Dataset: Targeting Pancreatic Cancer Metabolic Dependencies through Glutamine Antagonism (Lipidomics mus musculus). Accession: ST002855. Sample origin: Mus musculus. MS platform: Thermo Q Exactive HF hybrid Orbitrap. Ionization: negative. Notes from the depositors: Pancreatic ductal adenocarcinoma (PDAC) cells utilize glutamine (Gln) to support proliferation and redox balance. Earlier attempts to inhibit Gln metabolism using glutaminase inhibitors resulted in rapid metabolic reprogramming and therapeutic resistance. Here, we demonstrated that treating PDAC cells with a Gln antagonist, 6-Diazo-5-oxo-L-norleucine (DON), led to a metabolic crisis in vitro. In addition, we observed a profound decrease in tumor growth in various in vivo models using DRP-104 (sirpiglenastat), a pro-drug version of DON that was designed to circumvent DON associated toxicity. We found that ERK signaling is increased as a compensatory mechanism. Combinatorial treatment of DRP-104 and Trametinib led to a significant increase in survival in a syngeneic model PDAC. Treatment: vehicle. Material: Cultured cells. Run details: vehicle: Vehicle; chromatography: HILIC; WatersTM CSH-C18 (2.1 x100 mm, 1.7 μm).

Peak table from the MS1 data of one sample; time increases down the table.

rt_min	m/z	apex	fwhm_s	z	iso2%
2.85	563.3621	8.0e3	8	-	-
2.85	506.3255	7.7e3	8	1	-
2.85	648.3513	7.0e3	9	1	-
2.85	723.3821	6.5e3	8	1	-
2.87	401.0867	4.2e4	7	1	9
2.87	461.1082	9.5e3	7	-	-
2.89	511.3045	6.2e3	7	-	-
2.92	411.2757	6.2e3	12	1	19
2.94	553.8757	2.1e4	5	-	-
2.94	539.8599	9.6e3	8	-	-
2.96	461.2915	2.8e4	7	1	-
2.96	437.2469	1.1e4	7	1	31
2.96	447.2759	9.4e3	7	1	-
2.96	400.2133	7.7e3	8	1	-
2.96	485.3383	7.7e3	8	-	-
2.98	355.2282	6.8e4	8	1	-
2.98	444.2041	4.4e4	8	1	11
2.98	478.2944	4.0e4	9	1	4
3.03	538.3521	1.6e4	7	1	-
3.07	387.2757	1.8e4	9	1	-
3.07	357.1607	8.2e3	7	1	-
3.09	381.2051	2.5e4	8	1	-
3.09	367.1893	2.0e4	8	1	-
3.09	384.1797	1.9e4	8	1	-
3.09	446.3855	1.4e4	7	-	-
3.09	449.1927	9.8e3	8	1	-
3.09	463.2086	6.8e3	8	-	-
3.11	373.2963	7.5e3	8	-	-
3.14	526.3518	3.3e4	8	1	-
3.14	695.3133	1.7e4	8	1	-
3.14	466.3306	1.5e4	8	1	-
3.14	608.3556	1.0e4	8	1	-
3.14	622.3714	6.4e3	6	-	-
3.16	413.2468	4.2e4	6	1	29
3.16	423.2757	3.5e4	8	1	-
3.16	478.3906	1.4e4	9	1	-
3.18	564.3680	6.9e3	6	-	-
3.20	436.2837	6.9e4	6	-	-
3.20	518.2867	6.5e3	6	-	-
3.22	481.2998	1.1e4	8	-	-
3.26	463.3070	2.1e4	8	-	-
3.26	552.3678	2.0e4	7	1	-
3.26	439.2624	8.1e3	5	1	-
3.26	492.3464	8.0e3	7	-	-
3.26	449.2914	6.8e3	7	-	-
3.29	435.2908	3.2e4	7	1	-
3.29	520.3023	1.3e4	8	1	-
3.31	413.2913	2.4e4	7	1	-
3.33	462.2996	2.6e4	8	-	-
3.33	553.8755	2.6e4	5	-	-
3.33	539.8599	1.3e4	10	-	-
3.33	425.2914	7.8e3	7	-	-
3.37	421.3176	1.2e4	8	1	-
3.42	463.2893	1.3e4	7	1	-
3.44	504.2041	3.4e4	8	1	9
3.44	387.0264	2.5e4	9	-	-
3.44	553.8752	1.9e4	8	-	-
3.44	381.0095	1.1e4	5	-	-
3.44	469.0292	1.1e4	5	-	-
3.44	491.2957	1.0e4	12	-	-
3.44	546.3184	9.5e3	7	-	-
3.44	364.9513	9.3e3	10	-	-
3.44	537.0169	8.5e3	10	-	-
3.44	390.0011	8.0e3	7	-	-
3.44	472.2407	7.0e3	26	-	-
3.44	362.9820	6.5e3	13	-	-
3.46	373.0105	3.4e4	13	-	-
3.46	357.2225	1.1e4	9	-	-
3.46	375.9852	8.7e3	20	-	-
3.48	358.9949	4.9e4	10	1	-
3.48	606.3062	1.8e4	8	1	-
3.48	511.3747	1.7e4	5	-	-
3.48	869.7361	1.5e4	5	-	-
3.48	430.3014	1.4e4	7	1	79
3.48	409.2447	1.4e4	7	-	-
3.48	523.0011	1.3e4	16	-	-
3.48	358.1513	1.2e4	10	-	-
3.48	519.3110	1.1e4	8	-	-
3.48	447.3326	1.0e4	8	-	-
3.48	447.0640	9.1e3	9	-	-
3.48	682.5418	8.6e3	5	-	-
3.48	502.3302	8.3e3	6	-	-
3.48	521.2753	8.0e3	7	1	-
3.48	463.0124	8.0e3	8	-	-
3.48	466.3540	6.6e3	6	-	-
3.48	482.9861	6.5e3	24	-	-
3.50	505.3753	6.9e4	8	1	10
3.50	481.3642	5.6e4	7	1	-
3.50	457.3204	3.6e4	7	1	26
3.50	491.3592	3.4e4	7	1	10
3.50	449.3126	2.4e4	8	1	-
3.50	419.3199	1.8e4	8	1	-
3.50	409.2361	1.5e4	6	-	-
3.50	674.6099	1.5e4	8	1	-
3.50	393.2857	1.5e4	14	1	-
3.50	516.3362	1.4e4	7	-	-
3.50	660.5943	1.4e4	5	1	-
3.50	497.3594	1.4e4	5	-	-
3.50	739.4434	1.4e4	8	1	-
3.50	421.2992	1.3e4	7	-	-
3.50	587.5076	1.3e4	7	1	-
3.50	883.7515	1.2e4	5	1	-
3.50	480.3695	1.2e4	6	-	-
3.50	494.3848	1.2e4	5	-	-
3.50	393.2953	1.1e4	8	-	-
3.50	440.2838	1.1e4	10	-	-
3.50	502.3208	1.1e4	5	-	-
3.50	394.1482	1.1e4	16	-	-
3.50	373.0452	1.1e4	10	-	-
3.50	494.9698	1.0e4	28	-	-
3.50	352.2129	9.9e3	9	-	-
3.50	479.2036	9.7e3	6	-	-
3.50	897.7673	9.6e3	5	-	-
3.50	628.3809	9.6e3	5	-	-
3.50	620.3215	9.5e3	8	-	-
3.50	407.2834	8.2e3	7	-	-
3.50	696.5577	8.0e3	5	1	-
3.50	614.3657	7.7e3	6	-	-
3.50	516.3458	7.6e3	5	-	-
3.50	455.2504	7.4e3	7	-	-
3.50	351.0837	7.3e3	9	-	-
3.50	371.0657	7.0e3	8	-	-
3.50	395.2202	6.8e3	6	-	-
3.50	401.2908	6.6e3	4	-	-
3.50	508.4005	6.4e3	5	-	-
3.50	582.3292	6.3e3	5	-	-
3.53	440.9981	2.5e4	22	3	-
3.53	508.9854	1.5e4	21	-	-
3.53	463.3074	9.6e3	5	-	-
3.53	393.1245	7.7e3	14	-	-
3.53	393.2938	7.4e3	16	-	-
3.55	439.3066	7.1e4	6	1	-
3.55	425.2912	2.6e4	5	1	-
3.55	415.2623	1.5e4	6	1	37
3.55	554.5157	1.0e4	5	1	-
3.55	698.9117	8.4e3	14	-	-
3.57	397.1843	3.3e4	5	1	-
3.57	361.9697	6.4e3	111	-	-
3.63	568.3627	5.0e4	7	1	-
3.63	397.2749	4.6e4	5	1	-
3.63	367.2280	2.6e4	7	1	-
3.63	650.3663	1.9e4	7	1	-
3.63	508.3409	1.5e4	7	1	-
3.63	664.3819	1.3e4	7	1	-
3.63	585.3528	8.3e3	7	1	-
3.63	558.3335	8.0e3	7	1	-
3.63	432.9390	7.5e3	72	-	-
3.63	732.3695	7.1e3	7	-	-
3.66	379.2643	3.3e4	5	1	-
3.68	472.2349	7.0e4	5	1	8
3.68	443.2958	4.0e4	7	1	-
3.72	608.3942	1.3e4	8	1	-
3.72	501.3145	6.8e3	9	1	-
3.75	557.1088	1.9e4	7	1	-
3.75	485.0692	1.1e4	5	-	-
3.75	396.2909	1.0e4	5	-	-
3.77	433.3174	4.3e4	7	1	-
3.77	463.2893	3.5e4	8	1	-
3.77	409.2729	2.6e4	7	1	39
3.77	419.3018	1.9e4	7	1	-
3.77	562.3134	9.9e3	7	-	-
3.77	417.2239	7.0e3	7	-	-
3.77	485.2112	6.6e3	7	-	-
3.79	425.2913	3.7e4	7	1	-
3.79	385.2364	2.1e4	5	1	-
3.79	553.8755	1.8e4	14	-	-
3.79	388.2110	1.4e4	7	-	-
3.79	371.2206	1.3e4	5	-	-
3.79	453.2239	7.2e3	5	-	-
3.79	361.1918	6.8e3	5	-	-
3.81	415.2625	3.5e4	7	1	33
3.81	539.8599	7.9e3	11	-	-
3.83	465.3225	1.9e4	7	1	-
3.83	389.2913	1.4e4	7	1	-
3.83	384.3124	9.5e3	9	1	-
3.85	405.2237	1.9e4	7	1	-
3.85	419.2396	1.9e4	7	1	-
3.85	487.2270	1.7e4	7	-	-
3.85	587.5085	1.3e4	5	1	-
3.85	440.2842	9.8e3	5	-	-
3.85	501.2429	9.4e3	7	-	-
3.85	569.2304	7.9e3	7	-	-
3.85	395.1948	7.7e3	7	-	-
3.85	555.2144	7.7e3	8	-	-
3.85	473.2109	7.5e3	7	-	-
3.85	477.1981	6.7e3	7	-	-
3.85	637.2182	6.5e3	5	-	-
3.88	486.2509	7.4e3	5	-	-
3.90	393.2794	1.3e4	22	-	-
3.96	566.3833	9.8e3	7	-	-
3.99	401.2911	6.2e4	7	1	-
3.99	391.2627	6.2e4	7	1	30
3.99	389.2914	1.0e4	7	-	-
4.01	361.2364	3.1e4	7	1	-
4.01	364.2110	1.5e4	5	-	-
4.01	429.2237	9.7e3	5	-	-
4.01	443.2395	8.2e3	5	-	-
4.01	511.2267	6.6e3	5	-	-
4.10	711.2906	7.4e3	5	-	-
4.12	568.3990	2.9e4	7	1	-
